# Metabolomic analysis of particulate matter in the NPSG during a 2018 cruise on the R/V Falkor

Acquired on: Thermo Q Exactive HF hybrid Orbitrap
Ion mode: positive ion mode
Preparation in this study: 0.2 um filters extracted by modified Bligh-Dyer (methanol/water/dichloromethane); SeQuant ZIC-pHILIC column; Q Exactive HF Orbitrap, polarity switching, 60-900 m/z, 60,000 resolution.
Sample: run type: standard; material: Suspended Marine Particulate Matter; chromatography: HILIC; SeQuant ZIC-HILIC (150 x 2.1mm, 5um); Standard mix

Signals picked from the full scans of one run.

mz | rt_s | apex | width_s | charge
271.154 | 1086 | 3.6e4 | 14 | -
284.295 | 1086 | 3.4e4 | 22 | -
122.060 | 1086 | 3.1e4 | 7 | -
90.056 | 1086 | 3.2e4 | 5 | -
254.999 | 1087 | 3.8e4 | 29 | -
227.300 | 1087 | 3.4e4 | 6 | -
167.093 | 1089 | 3.0e4 | 38 | -
165.064 | 1090 | 1.0e5 | 12 | -
135.117 | 1090 | 3.6e4 | 36 | -
290.269 | 1090 | 3.5e4 | 26 | -
212.939 | 1090 | 3.2e4 | 10 | -
101.985 | 1091 | 9.1e4 | 449 | -
199.181 | 1091 | 3.9e4 | 252 | -
209.117 | 1091 | 3.8e4 | 47 | -
201.001 | 1091 | 3.2e4 | 43 | -
457.924 | 1091 | 3.2e4 | 9 | -
228.069 | 1091 | 3.1e4 | 12 | -
368.958 | 1091 | 3.1e4 | 13 | -
310.988 | 1092 | 4.0e4 | 105 | -
100.040 | 1092 | 3.4e4 | 37 | -
136.076 | 1092 | 3.1e4 | 15 | -
313.143 | 1094 | 5.0e4 | 276 | -
112.087 | 1094 | 4.1e4 | 11 | -
543.942 | 1094 | 3.5e4 | 21 | -
392.288 | 1094 | 3.5e4 | 7 | -
356.280 | 1094 | 3.5e4 | 6 | -
348.202 | 1094 | 3.4e4 | 44 | -
376.233 | 1094 | 3.0e4 | 5 | -
143.003 | 1095 | 4.4e4 | 131 | -
410.971 | 1095 | 4.0e4 | 57 | -
131.070 | 1095 | 3.6e4 | 25 | -
255.123 | 1095 | 3.3e4 | 34 | -
648.886 | 1095 | 3.2e4 | 12 | -
455.962 | 1095 | 3.3e4 | 71 | -
114.055 | 1095 | 3.1e4 | 13 | -
151.098 | 1096 | 3.5e4 | 11 | -
115.059 | 1096 | 3.2e4 | 7 | -
111.067 | 1098 | 3.0e4 | 11 | -
123.112 | 1099 | 4.2e4 | 27 | -
183.032 | 1100 | 6.2e4 | 24 | -
161.096 | 1100 | 4.0e4 | 49 | -
177.127 | 1100 | 3.1e4 | 11 | -
170.089 | 1100 | 3.0e4 | 16 | -
213.149 | 1102 | 3.4e4 | 43 | -
145.028 | 1103 | 3.0e4 | 7 | -
88.051 | 1104 | 3.2e4 | 12 | -
279.159 | 1107 | 3.9e4 | 17 | -
130.098 | 1107 | 3.3e4 | 7 | -
136.112 | 1107 | 3.0e4 | 30 | -
456.959 | 1107 | 4.5e4 | 53 | -
163.133 | 1107 | 3.8e4 | 52 | -
648.886 | 1107 | 3.0e4 | 5 | -
135.081 | 1108 | 3.0e4 | 15 | -
91.030 | 1108 | 3.0e4 | 22 | -
257.139 | 1109 | 3.5e4 | 52 | -
211.097 | 1109 | 3.4e4 | 6 | -
225.038 | 1109 | 3.3e4 | 6 | -
157.028 | 1110 | 9.3e4 | 212 | -
285.170 | 1110 | 3.3e4 | 10 | -
356.279 | 1111 | 4.1e4 | 5 | -
115.059 | 1111 | 3.8e4 | 20 | -
187.144 | 1111 | 3.1e4 | 27 | -
112.062 | 1113 | 5.1e4 | 18 | -
280.999 | 1113 | 3.4e4 | 14 | -
84.045 | 1113 | 3.2e4 | 26 | -
108.056 | 1115 | 4.7e4 | 16 | -
96.081 | 1115 | 3.7e4 | 39 | -
280.002 | 1115 | 3.1e4 | 10 | -
222.149 | 1115 | 3.0e4 | 18 | -
135.081 | 1116 | 3.9e4 | 28 | -
108.081 | 1116 | 3.0e4 | 30 | -
102.128 | 1117 | 3.0e4 | 20 | -
227.301 | 1118 | 3.8e4 | 41 | -
85.051 | 1118 | 3.4e4 | 60 | -
523.896 | 1118 | 3.3e4 | 21 | -
236.953 | 1118 | 3.3e4 | 7 | -
151.098 | 1118 | 3.1e4 | 18 | -
649.883 | 1118 | 4.5e4 | 37 | -
65.012 | 1118 | 3.8e4 | 212 | -
226.034 | 1118 | 3.8e4 | 157 | -
165.064 | 1119 | 9.4e4 | 7 | -
96.056 | 1119 | 4.4e4 | 23 | -
322.186 | 1119 | 4.2e4 | 42 | -
241.004 | 1119 | 3.7e4 | 110 | -
167.062 | 1119 | 3.7e4 | 35 | -
173.081 | 1119 | 3.2e4 | 16 | -
169.122 | 1120 | 4.3e4 | 190 | -
255.159 | 1120 | 4.1e4 | 16 | -
167.154 | 1120 | 3.8e4 | 51 | -
480.940 | 1120 | 3.6e4 | 9 | -
288.180 | 1120 | 3.6e4 | 37 | -
133.101 | 1120 | 3.4e4 | 9 | -
149.096 | 1121 | 3.5e4 | 26 | -
212.938 | 1121 | 3.1e4 | 13 | -
123.394 | 1122 | 6.1e4 | 13 | -
544.939 | 1122 | 4.8e4 | 61 | -
135.117 | 1122 | 3.5e4 | 21 | -
123.113 | 1122 | 3.4e4 | 12 | -
174.113 | 1122 | 3.1e4 | 30 | -
74.531 | 1124 | 4.2e4 | 44 | -
